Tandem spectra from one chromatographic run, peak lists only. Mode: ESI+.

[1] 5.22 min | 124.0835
124.086:999 124.058:61 124.038:69 123.092:122 123.053:31

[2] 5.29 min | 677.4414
677.444:999 616.991:105 564.095:79 556.777:89 529.391:76 519.151:82 478.958:89 472.831:69 447.142:105 443.159:79 419.217:85 371.789:72 367.136:82 366.884:79 366.177:112 366.139:82 365.192:118 365.139:677 355.885:85 337.106:135 323.017:72 256.029:79 243.099:138 218.031:72 176.958:72 164.080:82 160.969:66 144.063:79

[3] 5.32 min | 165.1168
162.007:628 149.093:218 148.087:230 141.032:461 125.986:999 124.086:640 124.068:282 102.970:218 88.951:243 84.958:256 83.063:410

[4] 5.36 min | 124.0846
124.087:999 96.045:31 84.052:33 83.061:89

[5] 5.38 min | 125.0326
125.031:816 120.983:323 114.974:394 84.956:999 84.044:239 83.951:309

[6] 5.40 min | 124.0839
124.087:999 105.032:36 98.018:49 90.019:41

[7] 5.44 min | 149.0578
149.059:999 127.074:48 110.011:70 105.033:191

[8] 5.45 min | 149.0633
134.005:138 124.986:169 123.067:154 105.033:999 81.046:123

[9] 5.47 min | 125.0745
125.072:626 121.002:293 102.969:254 84.961:999

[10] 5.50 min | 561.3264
561.328:999 559.413:49 559.354:56 558.431:54 518.973:66 515.331:115 503.114:58 487.531:58 476.977:41 437.214:63 431.894:73 398.804:66 373.014:44 364.919:41 361.180:39 337.106:100 337.068:49 326.392:49 308.083:68 299.257:78 284.940:54 278.951:44 241.953:44 232.911:66 199.023:68 172.081:58

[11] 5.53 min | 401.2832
401.286:999 399.313:198 374.889:29 372.004:35 367.727:25 356.688:45 349.202:25 345.958:40 332.141:26 289.958:31 273.010:38 271.089:28 261.077:39 241.192:34 225.069:26 215.017:38 213.959:25 197.019:25 193.107:28 193.084:28 187.019:38 186.834:35 152.022:30 149.058:34 135.002:28 96.090:47 84.042:30 80.951:24

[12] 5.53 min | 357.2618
357.265:999 355.288:81 355.256:60 355.153:120 351.964:46 348.014:69 322.886:46 304.099:72 297.089:41 282.133:55 237.967:43 202.050:41 175.895:38 166.862:50 163.080:101 149.131:48 127.980:67 105.035:60 80.948:46

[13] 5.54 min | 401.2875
401.289:999 399.307:290 387.210:72 375.902:47 340.963:45 336.405:56 332.953:72 332.175:56 327.009:70 307.896:65 301.114:49 277.138:61 275.005:49 272.915:49 272.052:72 241.007:72 224.045:67 217.017:52 216.927:47 136.064:54 135.118:58 125.035:45 123.078:49 115.960:52 115.056:45 105.032:52 98.988:56 97.990:47

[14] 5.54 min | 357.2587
357.261:999 355.339:61 355.283:234 352.107:49 345.023:85 341.253:55 337.044:103 334.911:91 326.271:70 325.075:76 301.009:85 287.955:94 282.079:58 263.968:88 262.903:52 254.133:58 253.925:67 239.086:70 231.936:70 231.071:125 228.061:103 227.021:64 171.987:70 163.076:73 158.108:61

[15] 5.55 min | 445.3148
445.316:999 443.342:85 436.792:52 435.105:42 434.530:52 405.043:46 391.312:46 389.161:75 387.853:38 356.108:72 337.938:50 337.119:42 323.184:64 301.024:40 293.040:58 287.223:34 272.964:44 258.068:42 255.035:40 243.026:42 219.019:36 216.019:52 207.939:79 197.008:48 194.096:58 188.913:62 151.102:54 101.066:54

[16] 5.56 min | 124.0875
124.086:999 84.961:32 84.048:52

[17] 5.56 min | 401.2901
401.287:999 399.312:209 399.266:61 399.078:68 389.015:92 379.955:83 343.250:52 342.041:89 296.064:83 243.024:108 215.012:52 197.039:65 169.083:58 160.029:68 157.096:49 133.970:89 123.036:65 112.111:52 101.025:89

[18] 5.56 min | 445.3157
445.312:999 443.160:45 443.009:48 429.205:53 423.142:63 404.003:40 379.196:58 365.041:53 363.211:48 354.739:48 342.998:75 337.024:60 325.106:70 324.956:45 254.906:63 233.070:58 216.963:45 156.948:43 98.986:86

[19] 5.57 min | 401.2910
401.289:999 399.313:126 399.260:168 399.160:54 399.060:51 398.149:51 389.258:75 373.029:54 366.983:72 365.066:48 361.157:75 359.011:90 357.237:51 344.895:48 311.262:102 295.969:66 295.071:63 280.130:72 271.970:57 260.841:69 259.989:87 205.042:66 151.075:96 149.055:51 135.003:69 118.116:63 113.018:51 105.012:51

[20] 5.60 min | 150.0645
150.063:510 128.021:281 122.054:187 105.031:999 77.039:260

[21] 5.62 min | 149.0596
149.058:999 131.010:45 126.030:67 105.022:82

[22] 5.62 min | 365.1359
365.141:999 363.184:110 359.255:35 349.240:41 345.207:32 340.121:30 327.043:73 323.158:35 319.153:41 305.670:41 301.185:45 281.099:47 267.054:30 262.048:39 246.904:39 243.105:35 234.994:63 217.921:41 193.124:63 179.063:41 177.169:58 171.027:39 139.006:56 123.045:41 101.101:58 101.056:41 99.985:32

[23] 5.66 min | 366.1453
366.140:999 325.129:292 285.948:384 266.820:569 253.931:553 243.093:415 238.093:461 228.870:400 212.972:492 177.017:354 169.028:369 150.895:338 90.976:415

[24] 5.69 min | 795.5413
795.547:999 793.544:25 792.601:35 791.596:27 788.282:20 770.036:20 693.862:18 681.863:20 665.064:33 659.824:19 653.529:26 630.873:19 621.407:18 615.967:19 583.717:18 539.527:34 538.513:42 525.156:18 507.279:20 502.481:18 485.714:24 474.982:22 390.902:20 344.974:19 337.111:40 226.952:18 184.075:20 154.097:20

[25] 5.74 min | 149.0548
105.033:999

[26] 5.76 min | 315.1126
313.237:82 150.063:118 149.060:999 105.033:106

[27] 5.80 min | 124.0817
102.970:758 91.023:999 83.056:551

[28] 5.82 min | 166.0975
166.094:935 149.107:84 125.986:134 125.067:174 124.087:999 123.077:107 85.043:124 84.960:325

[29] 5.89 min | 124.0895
124.087:999 108.961:43 108.070:43 107.060:46

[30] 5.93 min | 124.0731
83.058:888 82.064:999

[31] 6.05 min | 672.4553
672.463:999 670.322:164 670.163:85 669.335:92 654.333:75 628.985:75 627.731:78 615.137:75 573.373:92 546.734:89 490.185:68 453.097:99 414.937:78 413.885:85 374.974:130 344.001:89 301.012:75 291.221:92 249.189:99 217.121:75 203.133:78 184.075:85 173.045:92 168.039:82 140.104:89 126.007:78 99.987:82 87.044:447

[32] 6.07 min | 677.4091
677.414:613 675.327:65 674.465:62 634.272:62 632.405:137 631.412:96 574.998:62 560.939:81 553.078:68 538.518:96 536.544:68 528.148:125 522.154:72 441.792:78 369.131:78 366.132:59 365.137:999 364.423:78 349.182:65 338.095:56 337.107:202 315.940:65 299.257:81 282.939:62 270.981:81 236.103:59 209.073:100 181.089:68

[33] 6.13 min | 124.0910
107.061:999

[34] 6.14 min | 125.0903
108.042:373 102.021:313 84.960:999

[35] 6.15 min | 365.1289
365.133:999 363.171:44 349.291:135 305.259:54 211.931:46 175.150:91

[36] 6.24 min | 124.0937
84.965:713 83.060:685 79.058:999

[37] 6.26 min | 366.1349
350.103:444 338.317:333 323.343:407 310.024:999 303.269:426 284.921:370 230.916:537 185.059:388 166.064:462 153.047:388 141.066:500 120.989:370

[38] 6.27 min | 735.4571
735.454:999 732.563:71 717.257:82 704.523:65 702.284:165 653.328:60 646.082:54 631.400:97 620.856:62 590.097:62 578.905:62 572.905:85 520.962:57 487.302:82 464.189:65 446.771:54 429.049:51 398.792:54 393.832:57 337.107:77 319.009:51 314.825:54 203.123:77 190.021:91 168.071:68 141.072:62 138.989:68 126.063:68

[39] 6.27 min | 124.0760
83.063:999

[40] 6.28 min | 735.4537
735.457:999 733.619:51 733.510:59 732.484:76 725.858:51 690.476:176 689.454:202 664.961:47 575.345:51 548.786:44 518.872:66 497.240:55 481.731:40 423.251:44 357.189:36 337.098:40 321.051:44 313.201:49 306.277:40 293.913:44 290.883:36 266.216:44 257.134:38 253.164:61 217.085:57 184.080:45 177.953:44 145.072:45

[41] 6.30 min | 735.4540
735.458:999 733.525:47 719.408:51 714.175:43 706.644:52 690.529:64 690.439:62 689.448:89 656.715:49 650.872:49 612.240:45 602.785:39 581.958:43 527.358:43 502.229:47 494.201:60 450.984:51 428.189:49 385.010:43 338.119:41 289.115:52 232.278:51 222.142:56 197.101:51 195.094:43 178.801:39 165.099:41 140.069:60

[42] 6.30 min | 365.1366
365.138:999 304.042:73 298.072:44 286.214:60 272.018:47 255.938:50 188.926:63 169.892:89

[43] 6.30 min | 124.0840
124.087:999 83.057:19

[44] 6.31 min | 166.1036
138.102:71 125.087:68 125.069:74 124.086:999 84.959:361

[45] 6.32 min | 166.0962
166.097:999 162.008:94 139.109:50 125.985:52 125.090:157 124.087:925 124.058:63 120.052:58 84.958:116 81.044:80

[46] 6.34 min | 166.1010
166.099:810 162.012:55 143.999:46 136.054:69 125.070:48 124.087:999 84.960:38 84.042:46

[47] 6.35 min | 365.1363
365.137:999 359.264:28 355.924:38 353.068:29 349.246:28 347.171:40 333.006:40 327.085:35 262.870:57 255.936:45 186.913:43 164.927:36 110.973:38 90.978:57

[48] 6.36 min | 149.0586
149.061:999 105.033:131 75.046:67

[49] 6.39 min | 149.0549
146.033:382 135.083:296 133.046:222 113.035:370 105.034:999 105.005:395

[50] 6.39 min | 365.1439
363.064:587 353.714:735 324.201:999 307.148:470 303.042:587 243.086:823 238.896:735 197.900:587 158.965:764 145.101:646 143.056:676 113.059:881 97.053:735

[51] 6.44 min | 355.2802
353.276:940 353.253:764 344.696:588 341.175:999 338.312:646 333.213:617 331.293:735 328.194:735 321.234:646 314.273:999 296.163:852 288.928:588 279.116:558 275.984:676 249.022:558 190.022:529 175.135:676 147.078:676 145.110:676 125.064:588 113.080:646 85.099:617

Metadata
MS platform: impact
Sample: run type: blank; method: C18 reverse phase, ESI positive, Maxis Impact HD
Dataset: Malawi Legume Study
Accession: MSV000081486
